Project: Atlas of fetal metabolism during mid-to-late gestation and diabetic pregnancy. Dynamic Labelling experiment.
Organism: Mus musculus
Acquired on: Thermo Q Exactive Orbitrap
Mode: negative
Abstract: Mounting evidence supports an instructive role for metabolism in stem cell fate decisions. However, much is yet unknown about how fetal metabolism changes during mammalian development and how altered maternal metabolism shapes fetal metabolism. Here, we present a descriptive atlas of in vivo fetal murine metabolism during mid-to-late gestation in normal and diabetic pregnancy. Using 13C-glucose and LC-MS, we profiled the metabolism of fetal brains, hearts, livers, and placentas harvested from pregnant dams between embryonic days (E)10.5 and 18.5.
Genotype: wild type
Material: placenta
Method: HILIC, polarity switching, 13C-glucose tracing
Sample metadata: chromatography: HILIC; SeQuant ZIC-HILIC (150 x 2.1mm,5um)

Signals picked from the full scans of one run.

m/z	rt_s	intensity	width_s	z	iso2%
71.0123	361	3.3e5	16	-	-
181.0466	364	4.5e5	18	1	-
195.0494	367	5.2e7	15	1	1
308.0972	367	1.7e7	15	1	2
222.0969	367	7.2e6	18	1	1
262.1283	367	4.7e6	18	1	1
73.0280	367	1.6e6	21	1	-
142.9969	367	1.2e6	47	1	-
160.0962	367	1.2e6	24	1	-
220.1175	367	1.1e6	21	1	-
290.0868	367	1.1e6	15	1	-
542.3265	367	1.0e6	18	1	6
141.0152	367	1.0e6	21	1	-
177.0388	367	9.6e5	12	-	-
225.0365	367	9.1e5	18	1	-
544.3058	367	8.0e5	18	1	-
170.0442	367	5.9e5	18	-	-
469.2014	367	5.6e5	12	-	-
292.0661	367	5.1e5	15	1	-
260.1491	367	5.1e5	18	1	-
102.0544	367	4.2e5	18	-	-
185.0052	367	3.9e5	18	1	-
423.2328	367	3.4e5	15	1	-
540.3473	367	3.3e5	15	1	-
97.0255	367	3.2e5	21	-	-
203.1022	367	3.2e5	18	-	-
183.0258	367	2.9e5	21	-	-
130.0493	367	2.6e5	27	-	-
223.0573	367	2.6e5	15	-	-
421.2536	367	2.6e5	15	1	-
381.2221	367	2.4e5	18	-	-
206.1018	367	2.3e5	18	-	-
330.0791	367	2.2e5	15	-	-
119.0333	367	2.2e5	18	-	-
298.1128	367	2.1e5	12	-	-
139.0359	367	2.0e5	15	-	-
204.0862	367	2.0e5	18	-	-
703.4313	367	1.9e5	15	1	-
101.0228	370	1.8e7	21	1	1
158.1170	370	9.4e6	23	1	-
99.0436	370	2.3e6	23	1	-
146.0806	370	1.9e6	18	1	-
83.0123	370	7.5e5	24	-	-
116.0701	370	6.8e5	12	-	-
128.0699	370	6.6e5	23	1	-
196.0729	370	4.4e5	9	-	-
144.1013	370	4.1e5	26	-	-
210.9998	370	3.2e5	12	-	-
231.0969	370	2.5e5	17	-	-
118.0494	373	1.2e7	15	1	-
248.0196	373	1.7e6	14	-	-
433.1111	373	1.4e6	14	-	-
331.0702	373	1.4e6	15	1	-
288.1188	373	1.0e6	15	1	3
165.0387	373	9.7e5	17	-	-
605.3405	373	5.5e5	11	-	-
74.0232	373	4.9e5	15	-	-
279.1547	373	3.6e5	9	-	-
72.0075	373	3.4e5	15	-	-
272.0876	373	3.1e5	15	-	-
410.1251	376	1.6e7	11	1	8
285.1112	376	9.7e6	11	1	4
79.9554	376	3.9e6	8	-	-
124.0110	376	3.9e6	11	1	91
124.0125	376	1.4e6	14	-	-
571.2292	376	1.3e6	11	-	-
569.2499	376	8.8e5	11	-	-
106.9792	376	7.2e5	8	-	-
283.1320	376	6.2e5	14	1	-
432.1070	376	4.8e5	11	-	-
124.0056	378	5.9e8	11	1	4
249.0206	378	1.8e7	11	1	10
125.0090	378	1.3e7	11	-	-
408.1458	378	1.1e7	11	1	7
271.0027	378	1.0e7	14	1	10
499.0488	378	6.7e6	11	-	-
125.0050	378	3.8e6	11	-	-
374.0346	378	3.3e6	11	1	-
624.0627	378	2.4e6	11	-	-
660.1521	378	2.1e6	11	-	-
749.0769	378	1.5e6	9	-	-
658.1741	378	1.4e6	11	-	-
501.0438	378	1.1e6	11	-	-
535.1388	378	9.3e5	11	-	-
521.0304	378	7.8e5	12	-	-
394.1301	378	6.6e5	11	-	-
335.0936	378	6.4e5	17	-	-
783.1885	378	6.2e5	11	-	-
396.0165	378	5.3e5	9	-	-
533.1596	378	3.7e5	11	-	-
430.1275	378	3.6e5	11	-	-
298.0225	378	3.3e5	17	-	-
246.0403	378	2.9e5	20	-	-
646.0446	378	2.3e5	12	-	-
557.1205	378	2.2e5	11	-	-
81.9512	378	2.1e5	11	-	-
286.9764	378	2.1e5	14	-	-
771.0589	378	2.0e5	9	-	-
163.9982	381	1.2e6	21	-	-
316.0328	381	5.2e5	14	-	-
300.0380	384	7.0e5	16	-	-
226.9948	384	5.4e5	18	-	-
294.0273	384	4.2e5	16	-	-
417.9984	384	2.5e5	15	-	-
157.0349	384	2.3e5	18	-	-
154.0605	391	3.5e6	26	1	-
359.0408	391	8.3e5	13	1	-
322.0199	391	4.4e5	13	-	-
181.0702	391	4.1e5	19	-	-
176.0423	391	2.2e5	16	-	-
358.0446	391	2.1e5	13	-	-
175.0231	394	9.8e7	16	1	1
115.0020	394	1.0e7	16	1	1
174.0154	394	1.8e6	16	-	-
87.0072	394	1.2e6	16	-	-
351.0551	394	6.7e5	13	-	-
112.9864	394	2.0e5	16	-	-
367.0497	394	1.8e5	16	-	-
346.0541	398	2.1e7	13	1	2
368.0357	398	9.1e5	13	-	-
241.0104	398	3.2e5	13	-	-
195.0495	401	1.1e7	16	1	1
145.0602	404	2.8e7	19	1	1
662.0987	404	6.5e6	16	1	6
540.0511	404	6.2e6	16	1	4
127.0497	404	3.7e6	19	1	-
167.0422	404	2.7e6	16	1	-
94.9790	404	2.2e6	80	-	-
131.0446	404	1.8e6	12	1	-
313.1116	404	8.6e5	9	-	-
321.1288	404	6.5e5	16	1	-
173.0075	404	5.4e5	16	-	-
142.9969	404	5.3e5	16	1	-
113.0340	404	4.7e5	12	-	-
125.0340	404	3.8e5	19	-	-
385.1445	404	3.5e5	13	-	-
562.0328	404	3.2e5	16	1	-
73.5677	404	3.1e5	16	-	-
684.0807	404	3.0e5	16	1	-
183.0396	404	2.8e5	12	-	-
109.0391	404	2.7e5	47	-	-
114.0180	404	2.6e5	16	-	-
207.0348	404	2.5e5	16	-	-
403.5535	404	2.1e5	29	2	-
324.0920	407	3.1e7	16	1	2
130.0493	407	2.2e6	22	1	3
116.0337	407	2.0e6	16	-	-
236.0762	407	1.4e6	16	-	-
346.0735	407	7.4e5	13	1	-
186.0392	407	6.5e5	16	-	-
165.0176	407	4.5e5	13	-	-
226.0318	407	4.5e5	13	-	-
239.0758	407	4.1e5	16	-	-
121.0279	407	4.1e5	16	-	-
121.0391	407	3.1e5	19	-	-
218.0656	407	2.9e5	13	-	-
325.1232	407	2.8e5	16	-	-
492.1422	407	2.5e5	10	-	-
286.0589	410	7.3e6	12	1	4
166.0163	410	1.8e6	12	-	-
108.0109	410	9.9e5	16	-	-
161.0438	410	8.6e5	16	-	-
242.9955	410	4.1e5	12	-	-
308.0411	410	1.8e5	19	-	-
102.0544	413	4.6e6	9	1	-
88.0388	413	3.3e6	19	1	-
188.0549	413	2.4e6	13	1	-
306.0750	413	1.9e6	13	1	5
215.0313	413	2.1e5	28	-	-
367.1033	416	9.7e5	25	1	-
146.0376	416	5.8e5	9	-	-
231.0608	416	4.1e5	13	-	-
359.0428	416	4.0e5	9	-	-
307.1132	416	3.6e5	16	1	-
314.0956	416	3.2e5	16	-	-
366.1068	416	2.7e5	25	-	-
78.9570	416	2.1e5	16	-	-
146.0442	420	1.0e8	12	1	1
128.0337	420	2.4e7	12	1	-
346.0540	420	5.4e6	15	1	2
168.0262	420	4.9e6	12	1	-
315.0794	420	2.7e6	12	1	-
403.1466	420	2.4e6	12	1	-
337.0613	420	5.9e5	12	-	-
383.0983	420	4.7e5	16	1	-
425.1286	420	3.5e5	12	1	69
147.0414	420	3.3e5	12	-	-
379.0669	420	2.7e5	21	1	-
208.0188	420	2.2e5	16	-	-
397.0774	420	1.9e5	21	-	-
299.0959	423	6.5e5	12	-	-
261.0716	423	4.8e5	12	-	-
402.1626	423	3.6e5	18	1	-
85.0279	423	2.9e5	56	-	-
296.0366	423	2.1e5	21	-	-
260.0222	423	2.1e5	12	-	-
256.0943	426	5.5e6	21	1	1
191.0181	426	1.5e6	53	1	-
87.0072	426	1.4e6	31	1	-
267.0710	426	6.1e5	12	1	-
